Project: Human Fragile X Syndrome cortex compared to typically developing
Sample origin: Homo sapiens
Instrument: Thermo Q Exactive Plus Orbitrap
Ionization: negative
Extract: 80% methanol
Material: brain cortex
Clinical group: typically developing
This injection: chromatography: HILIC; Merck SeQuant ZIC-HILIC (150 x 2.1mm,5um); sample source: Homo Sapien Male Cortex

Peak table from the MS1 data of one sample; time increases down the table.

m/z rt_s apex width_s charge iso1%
327.106 413 3.1e4 10 - -
96.008 413 3.0e4 10 - -
565.176 413 3.0e4 12 1 30
187.108 414 1.6e5 17 - -
285.073 414 1.5e5 13 1 13
186.076 414 1.2e5 13 - -
139.006 414 4.4e4 37 - -
101.071 414 3.3e4 9 - -
373.173 414 3.0e4 33 - -
354.083 415 7.3e4 19 - -
168.077 416 1.2e5 14 - -
242.041 416 8.3e4 24 1 16
291.121 416 6.8e4 14 - -
180.073 416 5.2e4 14 - -
336.899 416 4.7e4 49 1 29
217.119 416 3.9e4 10 - -
367.100 416 3.5e4 21 - -
346.162 416 3.1e4 26 - -
131.045 417 2.1e5 10 - -
255.110 417 2.1e5 34 1 16
215.032 417 1.0e5 17 - -
485.141 417 6.9e4 12 1 20
300.040 417 6.3e4 24 - -
203.051 417 5.0e4 22 - -
317.100 417 4.8e4 14 1 28
146.064 417 4.1e4 16 - -
150.022 417 3.8e4 13 - -
215.092 417 3.1e4 17 - -
163.039 419 1.6e5 17 - -
355.034 419 8.8e4 13 - -
116.927 419 5.9e4 103 - -
302.136 419 5.6e4 30 - -
586.176 419 5.4e4 13 1 27
304.981 419 4.8e4 14 - -
113.034 419 4.8e4 62 - -
356.028 419 3.8e4 10 - -
349.089 419 3.7e4 27 - -
144.110 419 3.5e4 7 - -
150.048 419 3.4e4 12 - -
392.158 419 3.4e4 14 - -
405.105 419 1.5e5 14 - -
232.925 419 1.4e5 24 - -
349.038 419 5.9e4 18 - -
334.012 419 3.5e4 17 1 22
142.998 420 2.6e5 22 - -
208.993 420 1.4e5 16 - -
119.049 420 8.8e4 17 - -
220.046 420 6.2e4 16 - -
237.024 420 5.0e4 15 - -
276.055 420 4.9e4 14 - -
154.061 420 4.7e4 29 - -
208.934 420 4.2e4 32 - -
207.996 420 3.9e4 16 - -
201.124 420 3.4e4 13 - -
189.076 420 3.2e4 13 - -
242.103 420 2.8e4 46 - -
391.155 420 1.7e5 16 - -
128.034 422 3.1e5 13 - -
222.044 422 3.0e5 16 - -
131.045 422 2.7e5 12 - -
115.075 422 2.3e5 42 - -
211.083 422 2.1e5 19 - -
87.007 422 2.0e5 45 - -
228.099 422 1.4e5 14 1 10
265.148 422 9.0e4 98 - -
332.016 422 8.9e4 15 - -
351.074 422 8.3e4 17 1 17
246.117 422 8.0e4 28 - -
286.971 422 7.9e4 16 - -
218.022 422 7.3e4 20 - -
173.957 422 7.0e4 55 - -
107.049 422 6.9e4 149 - -
332.147 422 5.5e4 22 - -
421.079 422 5.5e4 16 1 26
564.185 422 4.7e4 10 1 36
126.055 422 3.7e4 13 - -
112.987 422 3.6e4 22 - -
100.984 422 3.5e4 49 - -
133.050 422 3.5e4 13 - -
414.072 422 3.5e4 16 - -
166.017 422 3.4e4 22 - -
150.055 422 2.9e4 10 - -
332.136 422 1.7e5 13 1 20
264.077 422 1.6e5 12 1 14
470.201 422 3.3e4 19 - -
121.028 423 3.0e5 19 - -
399.097 423 1.6e5 13 1 20
71.013 423 1.4e5 35 - -
309.100 423 8.9e4 12 1 16
410.990 423 5.4e4 15 1 18
237.088 423 5.2e4 18 - -
378.128 423 4.9e4 13 1 16
187.037 423 4.7e4 14 - -
276.120 423 4.5e4 17 - -
155.946 423 3.9e4 32 - -
258.110 423 3.9e4 22 - -
249.079 423 3.4e4 12 - -
124.039 423 3.3e4 10 - -
132.066 423 3.1e4 13 - -
232.028 423 3.1e4 33 - -
425.101 423 3.1e4 10 - -
123.055 423 2.8e4 17 - -
446.098 423 7.0e4 16 - -
406.109 423 3.1e4 16 - -
101.023 425 2.6e5 17 - -
310.120 425 1.8e5 13 - -
255.035 425 1.6e5 17 - -
107.035 425 7.4e4 7 - -
119.034 425 6.9e4 22 - -
182.070 425 5.4e4 19 - -
396.010 425 4.8e4 16 - -
254.039 425 4.6e4 12 - -
177.057 425 4.6e4 20 - -
500.212 425 4.5e4 16 - -
242.098 425 4.3e4 25 - -
120.056 425 4.1e4 7 - -
144.066 425 3.8e4 30 - -
308.013 425 2.9e4 22 - -
406.903 425 4.2e4 21 - -
242.115 426 1.5e5 26 - -
177.040 426 1.2e5 22 - -
206.086 426 1.2e5 22 - -
369.099 426 1.1e5 16 1 19
193.017 426 7.8e4 16 - -
84.044 426 7.0e4 19 - -
316.151 426 3.9e4 40 - -
251.115 426 3.8e4 17 - -
486.125 426 3.5e4 12 - -
443.122 426 3.4e4 9 - -
443.135 426 3.2e4 17 - -
223.047 426 3.2e4 9 - -
282.121 427 1.2e5 25 - -
341.172 427 9.3e4 13 1 17
173.042 427 7.8e4 17 - -
93.016 427 4.4e4 113 - -
196.028 427 4.1e4 20 - -
260.039 427 3.2e4 19 - -
294.088 429 1.3e5 14 - -
284.072 429 1.0e5 16 - -
396.163 429 8.3e4 19 1 17
190.071 429 6.0e4 20 - -
199.108 429 4.7e4 17 - -
334.054 429 4.7e4 18 - -
114.018 429 3.2e4 29 - -
135.944 429 3.0e4 19 - -
122.032 429 3.0e4 51 - -
385.110 429 4.1e4 18 - -
132.056 430 8.9e4 9 - -
89.020 430 8.4e4 9 - -
143.070 430 7.9e4 116 - -
174.954 430 5.4e4 36 - -
426.174 430 3.8e4 15 - -
173.117 430 3.0e4 17 - -
136.032 432 2.6e5 9 - -
75.007 432 1.8e5 12 - -
258.057 432 6.3e4 23 - -
78.966 432 5.6e4 130 - -
120.056 432 4.4e4 6 - -
177.033 432 4.0e4 20 - -
156.943 432 3.3e4 25 - -
256.059 433 1.5e5 29 - -
339.111 433 9.8e4 22 - -
206.030 433 6.3e4 86 - -
222.098 433 5.8e4 17 - -
135.023 433 4.9e4 10 - -
405.096 433 4.5e4 13 1 18
171.077 435 2.4e5 29 1 11
74.992 435 1.2e5 14 - -
205.028 435 7.4e4 19 - -
272.173 435 7.0e4 16 1 19
123.055 435 4.1e4 16 - -
81.044 435 3.4e4 9 - -
200.056 435 3.1e4 22 - -
122.966 435 3.0e4 32 - -
88.003 435 2.9e4 16 - -
132.029 436 1.1e5 16 - -
135.023 436 8.5e4 9 - -
283.079 436 7.2e4 31 - -
367.126 436 3.7e4 23 - -
168.049 436 3.6e4 30 - -
175.061 436 3.4e4 12 - -
275.136 436 3.0e4 26 - -
164.038 438 8.9e4 17 - -
194.939 438 3.6e4 36 - -
129.018 439 2.6e5 6 - -
356.120 439 1.7e5 13 - -
327.057 439 1.1e5 19 - -
117.055 439 3.5e4 30 - -
103.998 439 3.2e4 33 - -
165.074 439 3.2e4 7 - -
134.959 439 2.9e4 16 - -
115.058 439 2.8e4 7 - -
121.028 440 3.2e5 16 - -
135.024 440 7.9e4 9 - -
135.013 440 3.3e4 7 - -
279.066 440 3.0e4 33 - -
666.124 441 3.5e4 22 - -
115.075 442 2.5e5 22 - -
238.007 442 9.3e4 20 - -
90.970 442 9.0e4 116 - -
